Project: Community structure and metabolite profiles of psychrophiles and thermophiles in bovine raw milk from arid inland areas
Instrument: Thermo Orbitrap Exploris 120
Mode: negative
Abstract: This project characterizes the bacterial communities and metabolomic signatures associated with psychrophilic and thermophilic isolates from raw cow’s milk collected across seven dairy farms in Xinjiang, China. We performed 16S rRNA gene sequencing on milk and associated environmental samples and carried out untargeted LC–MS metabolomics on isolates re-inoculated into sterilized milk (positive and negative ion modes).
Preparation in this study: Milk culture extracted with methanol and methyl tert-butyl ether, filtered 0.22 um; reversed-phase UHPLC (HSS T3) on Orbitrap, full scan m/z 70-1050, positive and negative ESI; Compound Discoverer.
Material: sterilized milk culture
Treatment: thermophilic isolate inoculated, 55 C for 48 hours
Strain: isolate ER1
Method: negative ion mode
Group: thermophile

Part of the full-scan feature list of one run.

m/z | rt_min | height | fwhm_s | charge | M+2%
259.1011 | 4.69 | 4.6e4 | 2 | - | -
150.0021 | 4.69 | 1.7e4 | 3 | - | -
239.0775 | 4.69 | 1.5e4 | 8 | - | -
432.9760 | 4.69 | 1.5e4 | 10 | - | -
351.9577 | 4.69 | 1.3e4 | 6 | - | -
558.2570 | 4.69 | 1.0e4 | 2 | - | -
309.1710 | 4.70 | 1.4e5 | 3 | 1 | -
394.9758 | 4.70 | 2.7e4 | 2 | - | -
270.8890 | 4.70 | 2.0e4 | 42 | - | -
409.0964 | 4.70 | 1.7e4 | 4 | - | -
136.8632 | 4.70 | 1.3e4 | 5 | - | -
298.8800 | 4.70 | 1.2e4 | 5 | - | -
101.0246 | 4.70 | 7.4e4 | 68 | - | -
100.9337 | 4.71 | 1.6e5 | 1 | - | -
735.3610 | 4.71 | 1.3e5 | 3 | 1 | 12
269.1315 | 4.71 | 6.8e4 | 2 | 1 | -
725.3326 | 4.71 | 2.9e4 | 2 | - | -
807.2909 | 4.71 | 1.6e4 | 2 | - | -
164.0719 | 4.71 | 1.3e4 | 31 | - | -
256.0729 | 4.71 | 1.6e5 | 27 | - | -
257.0696 | 4.71 | 1.2e5 | 26 | - | -
220.1462 | 4.71 | 9.5e4 | 2 | - | -
423.1340 | 4.71 | 6.8e4 | 2 | 1 | -
361.1633 | 4.71 | 6.6e4 | 3 | 1 | -
587.3601 | 4.71 | 6.4e4 | 2 | 1 | -
407.1564 | 4.71 | 4.6e4 | 2 | 1 | -
311.2231 | 4.71 | 3.6e4 | 4 | - | -
411.1121 | 4.71 | 3.1e4 | 2 | - | -
391.1069 | 4.71 | 2.4e4 | 2 | - | -
353.0139 | 4.71 | 2.0e4 | 2 | - | -
491.1219 | 4.71 | 2.0e4 | 2 | - | -
352.9568 | 4.71 | 1.4e4 | 6 | - | -
461.2550 | 4.71 | 1.3e4 | 1 | - | -
143.0715 | 4.71 | 1.2e4 | 9 | - | -
362.9694 | 4.71 | 1.2e4 | 1 | - | -
380.0328 | 4.71 | 1.2e4 | 6 | - | -
378.1536 | 4.71 | 1.2e4 | 1 | - | -
353.9577 | 4.71 | 1.1e4 | 11 | - | -
430.9770 | 4.72 | 8.9e4 | 18 | 1 | -
209.0672 | 4.72 | 8.7e4 | 27 | - | -
273.8832 | 4.72 | 7.9e4 | 49 | - | -
309.9920 | 4.72 | 7.5e4 | 23 | - | -
467.2292 | 4.72 | 4.7e4 | 2 | 1 | -
310.9892 | 4.72 | 3.7e4 | 20 | - | -
129.0195 | 4.72 | 3.6e4 | 29 | - | -
270.2077 | 4.72 | 3.5e4 | 2 | - | -
498.2898 | 4.72 | 2.4e4 | 2 | - | -
429.9808 | 4.72 | 2.3e4 | 16 | - | -
441.1065 | 4.72 | 1.8e4 | 3 | - | -
274.8907 | 4.72 | 1.7e4 | 8 | - | -
403.3068 | 4.72 | 1.6e4 | 4 | - | -
352.9998 | 4.72 | 1.6e4 | 5 | - | -
241.0330 | 4.72 | 1.2e4 | 15 | - | -
238.0837 | 4.72 | 1.2e4 | 6 | - | -
388.9788 | 4.72 | 1.1e4 | 6 | - | -
335.0472 | 4.72 | 1.0e4 | 5 | - | -
187.9057 | 4.72 | 1.0e4 | 8 | - | -
467.1414 | 4.72 | 2.3e4 | 3 | - | -
312.0953 | 4.72 | 2.0e4 | 3 | - | -
195.9143 | 4.72 | 1.1e4 | 5 | - | -
597.0444 | 4.72 | 1.0e4 | 3 | - | -
114.9343 | 4.73 | 1.1e5 | 15 | - | -
303.2334 | 4.73 | 2.1e4 | 7 | - | -
230.9091 | 4.73 | 1.4e4 | 30 | - | -
125.0358 | 4.73 | 1.1e4 | 7 | - | -
150.9981 | 4.73 | 1.1e4 | 7 | - | -
198.0045 | 4.73 | 1.1e4 | 7 | - | -
508.9549 | 4.73 | 1.1e4 | 11 | - | -
390.8744 | 4.73 | 1.1e4 | 2 | - | -
130.0592 | 4.73 | 1.1e4 | 11 | - | -
200.9865 | 4.73 | 1.0e4 | 17 | - | -
387.1147 | 4.73 | 4.3e4 | 17 | - | -
330.9987 | 4.73 | 4.1e4 | 90 | - | -
369.2401 | 4.73 | 2.3e4 | 2 | - | -
377.0860 | 4.73 | 2.3e4 | 3 | - | -
193.9111 | 4.73 | 1.2e4 | 22 | - | -
453.1917 | 4.73 | 1.0e4 | 1 | - | -
417.2145 | 4.74 | 2.3e4 | 2 | - | -
463.2202 | 4.74 | 2.3e4 | 2 | - | -
398.9859 | 4.74 | 2.0e4 | 31 | - | -
275.0313 | 4.74 | 1.6e4 | 4 | - | -
260.9418 | 4.74 | 1.2e4 | 33 | - | -
705.2989 | 4.74 | 8.7e4 | 3 | 1 | -
193.0355 | 4.74 | 1.6e4 | 6 | - | -
768.2939 | 4.74 | 1.1e4 | 2 | - | -
229.1811 | 4.74 | 1.1e4 | 6 | - | -
356.0192 | 4.75 | 1.7e4 | 26 | - | -
199.0978 | 4.75 | 1.3e4 | 11 | - | -
173.0554 | 4.75 | 1.2e4 | 2 | - | -
373.0077 | 4.75 | 1.2e4 | 6 | - | -
642.0931 | 4.75 | 1.2e4 | 6 | - | -
157.0872 | 4.75 | 1.1e4 | 5 | - | -
363.0426 | 4.75 | 1.1e4 | 12 | - | -
459.2398 | 4.75 | 1.1e4 | 2 | - | -
416.9596 | 4.75 | 1.0e4 | 7 | - | -
196.9102 | 4.76 | 5.1e4 | 55 | - | -
267.0731 | 4.76 | 1.6e4 | 3 | - | -
245.0721 | 4.76 | 1.1e4 | 1 | - | -
123.0090 | 4.76 | 1.0e4 | 7 | - | -
306.9983 | 4.76 | 2.3e4 | 18 | - | -
